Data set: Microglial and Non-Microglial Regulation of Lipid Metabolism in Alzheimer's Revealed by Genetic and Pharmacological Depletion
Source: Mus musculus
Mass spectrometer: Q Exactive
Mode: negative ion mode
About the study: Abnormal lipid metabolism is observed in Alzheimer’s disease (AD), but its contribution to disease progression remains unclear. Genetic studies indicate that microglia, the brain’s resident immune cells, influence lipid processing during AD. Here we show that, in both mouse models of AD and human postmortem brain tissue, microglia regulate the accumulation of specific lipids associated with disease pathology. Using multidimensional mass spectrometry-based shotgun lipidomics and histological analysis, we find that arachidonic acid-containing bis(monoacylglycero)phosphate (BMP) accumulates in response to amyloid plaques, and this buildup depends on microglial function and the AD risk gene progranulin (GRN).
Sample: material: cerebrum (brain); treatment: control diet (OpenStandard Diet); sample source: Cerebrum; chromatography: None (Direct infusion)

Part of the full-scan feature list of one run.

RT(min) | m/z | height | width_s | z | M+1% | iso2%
2.12 | 670.347 | 8.4e3 | 3 | - | - | -
2.13 | 820.947 | 8.9e3 | 4 | - | - | -
2.14 | 920.942 | 1.1e4 | 8 | - | - | -
2.14 | 796.559 | 1.2e4 | 3 | - | - | -
2.15 | 762.519 | 9.6e3 | 5 | - | - | -
2.15 | 866.544 | 8.6e3 | 6 | - | - | -
2.15 | 704.958 | 8.4e3 | 2 | - | - | -
2.16 | 941.919 | 1.1e4 | 12 | - | - | -
2.16 | 954.922 | 1.1e4 | 10 | - | - | -
2.16 | 640.290 | 1.0e4 | 5 | - | - | -
2.16 | 573.328 | 9.2e3 | 3 | - | - | -
2.16 | 680.954 | 8.3e3 | 4 | - | - | -
2.18 | 678.401 | 9.8e3 | 7 | - | - | -
2.18 | 971.765 | 8.9e3 | 3 | - | - | -
2.19 | 632.327 | 1.1e4 | 24 | - | - | -
2.19 | 849.638 | 1.0e4 | 4 | - | - | -
2.20 | 756.419 | 6.8e3 | 5 | - | - | -
2.21 | 725.451 | 1.1e4 | 4 | - | - | -
2.21 | 766.311 | 1.1e4 | 4 | - | - | -
2.21 | 893.441 | 1.0e4 | 5 | - | - | -
2.21 | 859.426 | 9.9e3 | 3 | - | - | -
2.22 | 909.588 | 1.2e4 | 10 | - | - | -
2.22 | 692.529 | 1.1e4 | 6 | - | - | -
2.22 | 667.942 | 1.0e4 | 6 | - | - | -
2.22 | 893.619 | 9.8e3 | 6 | - | - | -
2.22 | 695.359 | 9.2e3 | 9 | - | - | -
2.23 | 895.333 | 1.2e4 | 13 | - | - | -
2.23 | 715.267 | 1.2e4 | 10 | - | - | -
2.23 | 658.443 | 1.2e4 | 7 | - | - | -
2.23 | 695.260 | 1.2e4 | 9 | - | - | -
2.23 | 627.451 | 1.1e4 | 7 | - | - | -
2.23 | 743.539 | 1.1e4 | 16 | - | - | -
2.23 | 668.961 | 1.1e4 | 5 | - | - | -
2.23 | 860.523 | 1.0e4 | 6 | - | - | -
2.23 | 704.958 | 1.0e4 | 4 | - | - | -
2.23 | 700.498 | 9.8e3 | 9 | - | - | -
2.24 | 569.198 | 7.6e3 | 6 | - | - | -
2.27 | 624.951 | 1.2e4 | 28 | - | - | -
2.27 | 617.945 | 1.1e4 | 3 | - | - | -
2.27 | 658.380 | 1.0e4 | 9 | - | - | -
2.27 | 774.961 | 8.7e3 | 5 | - | - | -
2.28 | 892.946 | 1.0e4 | 4 | - | - | -
2.28 | 807.532 | 9.3e3 | 10 | - | - | -
2.30 | 749.478 | 1.0e4 | 3 | - | - | -
2.31 | 781.531 | 1.1e4 | 4 | - | - | -
2.31 | 723.476 | 1.1e4 | 11 | - | - | -
2.31 | 840.951 | 9.5e3 | 5 | - | - | -
2.32 | 956.920 | 8.7e3 | 6 | - | - | -
2.32 | 626.443 | 7.6e3 | 4 | - | - | -
2.33 | 598.494 | 9.8e3 | 4 | - | - | -
2.33 | 713.993 | 9.3e3 | 4 | - | - | -
2.34 | 567.948 | 1.1e4 | 13 | - | - | -
2.36 | 597.426 | 1.1e4 | 4 | - | - | -
2.36 | 782.531 | 1.0e4 | 5 | - | - | -
2.36 | 835.563 | 8.5e3 | 5 | - | - | -
2.37 | 886.937 | 1.2e4 | 13 | - | - | -
2.37 | 902.950 | 1.2e4 | 18 | - | - | -
2.37 | 861.942 | 1.1e4 | 29 | - | - | -
2.37 | 796.559 | 1.1e4 | 2 | - | - | -
2.37 | 855.498 | 9.9e3 | 6 | - | - | -
2.37 | 824.958 | 9.9e3 | 10 | - | - | -
2.37 | 977.784 | 8.6e3 | 3 | - | - | -
2.37 | 754.939 | 8.1e3 | 4 | - | - | -
2.38 | 742.955 | 1.2e4 | 32 | - | - | -
2.40 | 756.934 | 1.2e4 | 19 | - | - | -
2.40 | 708.934 | 9.6e3 | 4 | - | - | -
2.41 | 560.959 | 1.1e4 | 8 | - | - | -
2.41 | 807.533 | 1.2e4 | 11 | - | - | -
2.42 | 908.638 | 1.0e4 | 10 | - | - | -
2.42 | 794.566 | 1.0e4 | 6 | - | - | -
2.42 | 961.936 | 1.0e4 | 5 | - | - | -
2.42 | 852.952 | 9.9e3 | 4 | - | - | -
2.42 | 704.958 | 9.2e3 | 13 | - | - | -
2.42 | 847.529 | 7.8e3 | 6 | - | - | -
2.43 | 877.624 | 1.2e4 | 12 | - | - | -
2.43 | 856.927 | 1.2e4 | 22 | - | - | -
2.43 | 723.515 | 1.1e4 | 10 | - | - | -
2.43 | 639.234 | 1.1e4 | 27 | - | - | -
2.43 | 680.954 | 9.5e3 | 4 | - | - | -
2.43 | 565.436 | 8.5e3 | 3 | - | - | -
2.43 | 692.529 | 7.6e3 | 6 | - | - | -
2.44 | 834.946 | 1.1e4 | 15 | - | - | -
2.44 | 842.545 | 1.0e4 | 4 | - | - | -
2.46 | 584.949 | 1.1e4 | 9 | - | - | -
2.47 | 601.513 | 1.1e4 | 5 | - | - | -
2.47 | 729.560 | 1.1e4 | 7 | - | - | -
2.48 | 793.434 | 1.1e4 | 6 | - | - | -
2.48 | 854.931 | 1.1e4 | 9 | - | - | -
2.48 | 577.439 | 9.7e3 | 7 | - | - | -
2.48 | 808.946 | 9.1e3 | 13 | - | - | -
2.48 | 670.347 | 9.0e3 | 6 | - | - | -
2.48 | 733.233 | 1.0e4 | 4 | - | - | -
2.48 | 834.484 | 9.9e3 | 11 | - | - | -
2.49 | 597.426 | 1.2e4 | 3 | - | - | -
2.49 | 580.961 | 1.1e4 | 14 | - | - | -
2.51 | 860.523 | 8.7e3 | 4 | - | - | -
2.52 | 956.920 | 1.2e4 | 6 | - | - | -
2.54 | 937.381 | 1.2e4 | 7 | - | - | -
2.54 | 907.530 | 1.1e4 | 10 | - | - | -
2.54 | 849.638 | 1.1e4 | 3 | - | - | -
2.58 | 704.958 | 1.2e4 | 11 | - | - | -
2.58 | 834.484 | 1.2e4 | 15 | - | - | -
2.58 | 695.260 | 1.2e4 | 10 | - | - | -
2.58 | 657.520 | 1.1e4 | 3 | - | - | -
2.59 | 902.931 | 1.1e4 | 8 | - | - | -
2.62 | 893.442 | 9.9e3 | 4 | - | - | -
2.63 | 842.544 | 1.2e4 | 3 | - | - | -
2.63 | 843.591 | 1.1e4 | 10 | - | - | -
2.63 | 837.580 | 1.0e4 | 10 | - | - | -
2.63 | 696.478 | 9.9e3 | 6 | - | - | -
2.63 | 907.530 | 9.5e3 | 5 | - | - | -
2.64 | 560.958 | 1.2e4 | 9 | - | - | -
2.66 | 789.525 | 1.1e4 | 5 | - | - | -
2.67 | 809.430 | 1.1e4 | 4 | - | - | -
2.69 | 814.593 | 1.1e4 | 3 | - | - | -
2.69 | 569.198 | 1.0e4 | 9 | - | - | -
2.69 | 858.943 | 1.2e4 | 11 | - | - | -
2.69 | 595.231 | 1.2e4 | 5 | - | - | -
2.69 | 658.947 | 1.1e4 | 7 | - | - | -
2.70 | 827.941 | 1.2e4 | 9 | - | - | -
2.70 | 639.234 | 1.2e4 | 5 | - | - | -
2.70 | 625.318 | 1.1e4 | 8 | - | - | -
2.70 | 573.328 | 9.9e3 | 6 | - | - | -
2.70 | 657.532 | 9.3e3 | 4 | - | - | -
2.71 | 582.281 | 1.1e4 | 5 | - | - | -
2.73 | 632.328 | 9.9e3 | 6 | - | - | -
2.74 | 692.958 | 8.4e3 | 4 | - | - | -
2.75 | 961.936 | 1.1e4 | 5 | - | - | -
2.78 | 584.949 | 1.1e4 | 13 | - | - | -
2.78 | 782.489 | 1.0e4 | 4 | - | - | -
2.80 | 668.961 | 1.2e4 | 4 | - | - | -
2.80 | 776.434 | 1.1e4 | 6 | - | - | -
2.80 | 958.937 | 1.0e4 | 5 | - | - | -
2.80 | 839.503 | 1.0e4 | 3 | - | - | -
2.80 | 855.498 | 1.0e4 | 3 | - | - | -
2.80 | 774.961 | 9.8e3 | 6 | - | - | -
2.81 | 902.836 | 9.4e3 | 4 | - | - | -
2.83 | 852.952 | 1.1e4 | 9 | - | - | -
2.84 | 831.534 | 1.1e4 | 12 | - | - | -
2.84 | 680.954 | 9.7e3 | 3 | - | - | -
2.85 | 608.951 | 1.2e4 | 5 | - | - | -
2.85 | 862.977 | 1.1e4 | 6 | - | - | -
2.85 | 762.999 | 1.0e4 | 5 | - | - | -
2.85 | 766.393 | 1.0e4 | 3 | - | - | -
2.88 | 899.525 | 1.2e4 | 5 | - | - | -
2.88 | 824.958 | 1.1e4 | 5 | - | - | -
2.89 | 866.544 | 1.2e4 | 9 | - | - | -
2.89 | 939.833 | 1.2e4 | 3 | - | - | -
2.89 | 767.304 | 1.1e4 | 4 | - | - | -
2.89 | 808.946 | 9.3e3 | 4 | - | - | -
2.89 | 785.489 | 1.1e4 | 6 | - | - | -
2.89 | 667.942 | 1.1e4 | 4 | - | - | -
2.89 | 805.540 | 1.1e4 | 6 | - | - | -
2.91 | 580.961 | 1.2e4 | 16 | - | - | -
2.94 | 584.949 | 1.1e4 | 16 | - | - | -
2.94 | 864.648 | 1.1e4 | 5 | - | - | -
2.96 | 961.936 | 1.2e4 | 20 | - | - | -
2.96 | 581.291 | 1.1e4 | 4 | - | - | -
2.96 | 797.438 | 1.0e4 | 2 | - | - | -
2.96 | 558.330 | 1.0e4 | 5 | - | - | -
2.96 | 627.452 | 1.0e4 | 3 | - | - | -
2.96 | 692.529 | 1.2e4 | 4 | - | - | -
2.96 | 724.498 | 1.2e4 | 10 | - | - | -
2.96 | 761.949 | 9.1e3 | 6 | - | - | -
2.98 | 888.847 | 1.2e4 | 12 | - | - | -
2.98 | 766.394 | 1.0e4 | 4 | - | - | -
3.00 | 852.952 | 1.1e4 | 6 | - | - | -
3.00 | 696.478 | 1.1e4 | 4 | - | - | -
3.00 | 826.431 | 9.6e3 | 3 | - | - | -
3.01 | 580.961 | 7.7e3 | 3 | - | - | -
3.03 | 641.946 | 1.1e4 | 4 | - | - | -
3.03 | 984.823 | 1.1e4 | 6 | - | - | -
3.03 | 734.970 | 1.1e4 | 6 | - | - | -
3.03 | 617.945 | 1.0e4 | 6 | - | - | -
3.03 | 990.921 | 1.0e4 | 7 | 1 | 88 | -
3.05 | 970.840 | 1.1e4 | 4 | - | - | -
3.05 | 791.936 | 1.0e4 | 9 | - | - | -
3.05 | 581.291 | 8.9e3 | 3 | - | - | -
3.06 | 809.934 | 1.2e4 | 16 | - | - | -
3.06 | 582.281 | 1.1e4 | 6 | - | - | -
3.06 | 774.960 | 1.1e4 | 10 | - | - | -
3.06 | 859.426 | 8.6e3 | 5 | - | - | -
3.07 | 678.401 | 1.1e4 | 9 | - | - | -
3.08 | 770.503 | 1.1e4 | 20 | - | - | -
3.08 | 629.372 | 9.3e3 | 3 | - | - | -
3.08 | 560.959 | 8.8e3 | 15 | - | - | -
3.09 | 726.426 | 1.1e4 | 7 | - | - | -
3.10 | 766.311 | 1.2e4 | 5 | - | - | -
3.10 | 668.961 | 1.2e4 | 10 | - | - | -
3.10 | 685.500 | 1.2e4 | 6 | - | - | -
3.10 | 776.434 | 1.1e4 | 9 | - | - | -
3.10 | 808.946 | 1.1e4 | 9 | - | - | -
3.10 | 558.383 | 1.1e4 | 6 | - | - | -
3.10 | 577.439 | 9.6e3 | 7 | - | - | -
3.10 | 659.444 | 8.8e3 | 5 | - | - | -
3.11 | 796.558 | 1.2e4 | 4 | - | - | -
3.11 | 627.451 | 1.1e4 | 4 | - | - | -
3.11 | 814.594 | 1.0e4 | 8 | - | - | -
3.11 | 877.623 | 1.0e4 | 8 | - | - | -
3.11 | 984.935 | 9.2e3 | 10 | - | - | -
3.11 | 686.855 | 8.4e3 | 8 | - | - | -
3.11 | 986.782 | 7.7e3 | 3 | - | - | -
3.12 | 693.443 | 1.2e4 | 12 | - | - | -
3.12 | 781.531 | 1.1e4 | 6 | - | - | -
3.13 | 761.949 | 1.1e4 | 15 | - | - | -
3.13 | 658.442 | 1.1e4 | 3 | - | - | -
3.13 | 632.327 | 1.1e4 | 10 | - | - | -
3.13 | 601.513 | 1.0e4 | 5 | - | - | -
3.14 | 919.835 | 1.2e4 | 14 | - | - | -
3.14 | 624.951 | 1.1e4 | 10 | - | - | -
3.14 | 580.961 | 9.8e3 | 4 | - | - | -
3.15 | 857.465 | 1.2e4 | 10 | - | - | -
3.15 | 890.929 | 1.1e4 | 13 | - | - | -
3.15 | 789.525 | 1.1e4 | 7 | - | - | -
3.15 | 895.333 | 9.8e3 | 4 | - | - | -
3.15 | 977.784 | 8.2e3 | 3 | - | - | -
3.16 | 840.952 | 1.2e4 | 21 | - | - | -
3.16 | 641.946 | 1.2e4 | 5 | - | - | -
3.16 | 926.424 | 1.0e4 | 6 | - | - | -
3.16 | 862.976 | 8.8e3 | 3 | - | - | -
3.18 | 855.498 | 1.1e4 | 3 | - | - | -
3.19 | 824.958 | 9.3e3 | 4 | - | - | -
3.20 | 920.921 | 1.1e4 | 7 | - | - | -
3.20 | 852.952 | 9.9e3 | 7 | - | - | -
3.21 | 784.504 | 1.1e4 | 7 | - | - | -
3.22 | 668.961 | 1.2e4 | 3 | - | - | -
3.22 | 860.523 | 1.2e4 | 7 | - | - | -
3.22 | 961.936 | 1.0e4 | 5 | - | - | -
3.22 | 774.496 | 1.0e4 | 3 | - | - | -
3.22 | 986.782 | 9.8e3 | 7 | - | - | -
3.22 | 724.965 | 8.4e3 | 4 | - | - | -
3.22 | 966.849 | 8.3e3 | 4 | - | - | -
3.22 | 782.490 | 8.2e3 | 5 | - | - | -
3.23 | 956.920 | 9.5e3 | 10 | - | - | -
3.25 | 814.594 | 1.1e4 | 5 | - | - | -
3.27 | 954.923 | 9.5e3 | 4 | - | - | -
3.27 | 854.931 | 8.9e3 | 11 | - | - | -
3.27 | 726.959 | 8.3e3 | 3 | - | - | -
3.28 | 617.945 | 9.6e3 | 3 | - | - | -
3.29 | 807.532 | 1.1e4 | 6 | - | - | -
3.29 | 862.976 | 8.3e3 | 5 | - | - | -
3.30 | 573.328 | 1.1e4 | 5 | - | - | -
3.30 | 893.931 | 9.1e3 | 5 | - | - | -
3.30 | 686.855 | 1.2e4 | 15 | - | - | -
3.30 | 676.440 | 1.1e4 | 7 | - | - | -
3.30 | 902.835 | 1.1e4 | 4 | - | - | -
3.30 | 685.500 | 1.1e4 | 4 | - | - | -
3.30 | 560.958 | 1.0e4 | 10 | - | - | -
3.30 | 567.948 | 9.5e3 | 2 | - | - | -
3.31 | 982.843 | 1.0e4 | 7 | - | - | -
3.32 | 657.520 | 1.1e4 | 5 | - | - | -
3.32 | 843.529 | 1.1e4 | 7 | - | - | -
3.35 | 584.949 | 1.2e4 | 11 | - | - | -
3.35 | 984.936 | 1.1e4 | 7 | - | - | -
3.35 | 888.847 | 1.1e4 | 11 | - | - | -
3.37 | 892.946 | 1.1e4 | 13 | - | - | -
3.38 | 941.917 | 1.1e4 | 6 | - | - | -
3.39 | 944.801 | 1.2e4 | 4 | - | - | -
3.40 | 678.401 | 1.2e4 | 29 | - | - | -
3.40 | 701.528 | 1.2e4 | 4 | - | - | -
3.40 | 605.246 | 1.2e4 | 6 | - | - | -
3.40 | 685.499 | 1.1e4 | 3 | - | - | -
3.40 | 744.380 | 1.1e4 | 6 | - | - | -
3.40 | 695.359 | 1.0e4 | 7 | - | - | -
3.40 | 594.288 | 9.6e3 | 8 | - | - | -
3.41 | 907.531 | 1.2e4 | 24 | - | - | -
3.41 | 624.951 | 1.1e4 | 11 | - | - | -
3.41 | 723.977 | 1.1e4 | 5 | - | - | -
3.41 | 736.948 | 9.9e3 | 3 | - | - | -
3.42 | 591.949 | 1.2e4 | 3 | - | - | -
3.43 | 834.484 | 1.2e4 | 8 | - | - | -
3.43 | 560.453 | 1.0e4 | 13 | - | - | -
3.44 | 891.926 | 1.2e4 | 3 | - | - | -
3.44 | 756.419 | 1.1e4 | 10 | - | - | -
3.44 | 558.953 | 1.1e4 | 6 | - | - | -
3.44 | 902.836 | 1.1e4 | 10 | - | - | -
3.44 | 782.531 | 9.8e3 | 9 | - | - | -
3.44 | 692.958 | 8.8e3 | 4 | - | - | -
3.45 | 911.556 | 1.1e4 | 4 | - | - | -
3.47 | 627.452 | 1.1e4 | 7 | - | - | -
3.47 | 691.943 | 1.1e4 | 20 | - | - | -
3.48 | 702.963 | 7.6e3 | 5 | - | - | -
3.49 | 714.274 | 1.1e4 | 7 | - | - | -
3.49 | 790.956 | 1.0e4 | 16 | - | - | -
3.49 | 970.840 | 8.4e3 | 5 | - | - | -
3.50 | 560.958 | 1.0e4 | 12 | - | - | -
3.51 | 581.291 | 1.2e4 | 9 | - | - | -
3.51 | 908.637 | 1.1e4 | 9 | - | - | -
3.51 | 795.569 | 9.7e3 | 3 | - | - | -
3.51 | 782.487 | 9.1e3 | 3 | - | - | -
3.53 | 774.496 | 1.1e4 | 10 | - | - | -
3.54 | 814.594 | 1.2e4 | 8 | - | - | -
3.54 | 837.579 | 1.1e4 | 9 | - | - | -
3.54 | 761.949 | 1.0e4 | 6 | - | - | -
3.54 | 852.952 | 1.0e4 | 4 | - | - | -
3.54 | 692.529 | 9.8e3 | 4 | - | - | -
3.54 | 784.984 | 9.4e3 | 4 | - | - | -
3.55 | 890.929 | 1.1e4 | 4 | - | - | -
3.55 | 843.530 | 1.1e4 | 3 | - | - | -
3.55 | 854.931 | 1.1e4 | 8 | - | - | -
3.55 | 939.833 | 1.0e4 | 5 | - | - | -
3.55 | 913.577 | 1.0e4 | 5 | - | - | -
3.57 | 818.950 | 1.2e4 | 5 | - | - | -
3.59 | 600.255 | 9.1e3 | 5 | - | - | -
3.60 | 808.946 | 1.1e4 | 12 | - | - | -
3.60 | 662.431 | 1.0e4 | 6 | - | - | -
3.60 | 986.782 | 9.0e3 | 4 | - | - | -
3.61 | 627.452 | 1.2e4 | 4 | - | - | -
3.63 | 758.950 | 1.0e4 | 8 | - | - | -
3.64 | 740.009 | 1.2e4 | 3 | - | - | -
3.64 | 728.510 | 1.0e4 | 4 | - | - | -
3.64 | 956.919 | 1.0e4 | 10 | - | - | -
3.64 | 877.937 | 8.8e3 | 5 | - | - | -
3.65 | 762.519 | 8.7e3 | 5 | - | - | -
3.66 | 895.333 | 1.2e4 | 7 | - | - | -
3.66 | 605.246 | 9.8e3 | 4 | - | - | -
3.67 | 558.953 | 1.2e4 | 3 | - | - | -
3.67 | 762.999 | 1.1e4 | 4 | - | - | -
3.67 | 902.636 | 1.0e4 | 13 | - | - | -
3.67 | 692.958 | 1.0e4 | 10 | - | - | -
3.69 | 971.765 | 1.2e4 | 4 | - | - | -
3.69 | 574.378 | 1.1e4 | 4 | - | - | -
3.69 | 720.953 | 9.5e3 | 8 | - | - | -
3.69 | 853.575 | 8.9e3 | 6 | - | - | -
3.70 | 618.404 | 1.1e4 | 4 | - | - | -
3.70 | 744.380 | 1.1e4 | 3 | - | - | -
3.70 | 715.372 | 9.8e3 | 4 | - | - | -
3.70 | 793.435 | 9.3e3 | 10 | - | - | -
3.73 | 954.924 | 9.8e3 | 8 | - | - | -
3.73 | 742.421 | 9.0e3 | 3 | - | - | -
3.73 | 986.782 | 8.5e3 | 4 | - | - | -
3.74 | 686.855 | 1.2e4 | 18 | - | - | -
3.74 | 584.949 | 9.9e3 | 6 | - | - | -
3.74 | 970.840 | 8.8e3 | 5 | - | - | -
3.75 | 961.936 | 1.2e4 | 13 | - | - | -
3.75 | 807.533 | 1.0e4 | 4 | - | - | -
3.75 | 827.453 | 9.6e3 | 5 | - | - | -
3.75 | 692.411 | 8.8e3 | 5 | - | - | -
3.76 | 840.952 | 1.2e4 | 4 | - | - | -
3.76 | 678.401 | 8.5e3 | 3 | - | - | -
3.78 | 558.953 | 1.1e4 | 7 | - | - | -
3.79 | 913.577 | 1.2e4 | 4 | - | - | -
3.79 | 852.953 | 1.2e4 | 13 | - | - | -
3.79 | 880.611 | 1.2e4 | 2 | - | - | -
3.79 | 755.575 | 1.1e4 | 4 | - | - | -
3.79 | 892.946 | 1.1e4 | 7 | - | - | -
3.83 | 560.959 | 1.2e4 | 8 | - | - | -
3.83 | 695.359 | 1.1e4 | 3 | - | - | -
3.83 | 692.529 | 1.0e4 | 3 | - | - | -
3.84 | 691.455 | 1.2e4 | 10 | - | - | -
3.84 | 745.555 | 1.2e4 | 10 | - | - | -
3.84 | 657.520 | 1.1e4 | 4 | - | - | -
3.85 | 796.558 | 1.2e4 | 6 | - | - | -
3.85 | 813.581 | 1.1e4 | 13 | - | - | -
3.85 | 714.274 | 1.1e4 | 6 | - | - | -
3.85 | 569.198 | 1.1e4 | 7 | - | - | -
3.85 | 717.524 | 1.2e4 | 6 | - | - | -
3.85 | 818.579 | 1.2e4 | 11 | - | - | -
3.85 | 854.931 | 1.0e4 | 6 | - | - | -
3.85 | 975.831 | 9.5e3 | 8 | - | - | -
3.86 | 956.920 | 9.1e3 | 4 | - | - | -
3.87 | 781.530 | 1.2e4 | 6 | - | - | -
3.87 | 708.935 | 1.1e4 | 5 | - | - | -
3.87 | 761.948 | 1.1e4 | 15 | - | - | -
3.90 | 902.545 | 1.2e4 | 5 | - | - | -
3.92 | 762.999 | 1.2e4 | 11 | - | - | -
3.93 | 907.531 | 1.0e4 | 8 | - | - | -
3.94 | 700.497 | 8.9e3 | 3 | - | - | -
3.95 | 892.946 | 1.2e4 | 5 | 2 | 126 | -
3.95 | 937.380 | 1.1e4 | 4 | - | - | -
3.95 | 558.383 | 1.0e4 | 6 | - | - | -
3.95 | 869.564 | 9.4e3 | 4 | - | - | -
3.96 | 939.832 | 1.2e4 | 8 | - | - | -
3.96 | 971.765 | 1.0e4 | 4 | - | - | -
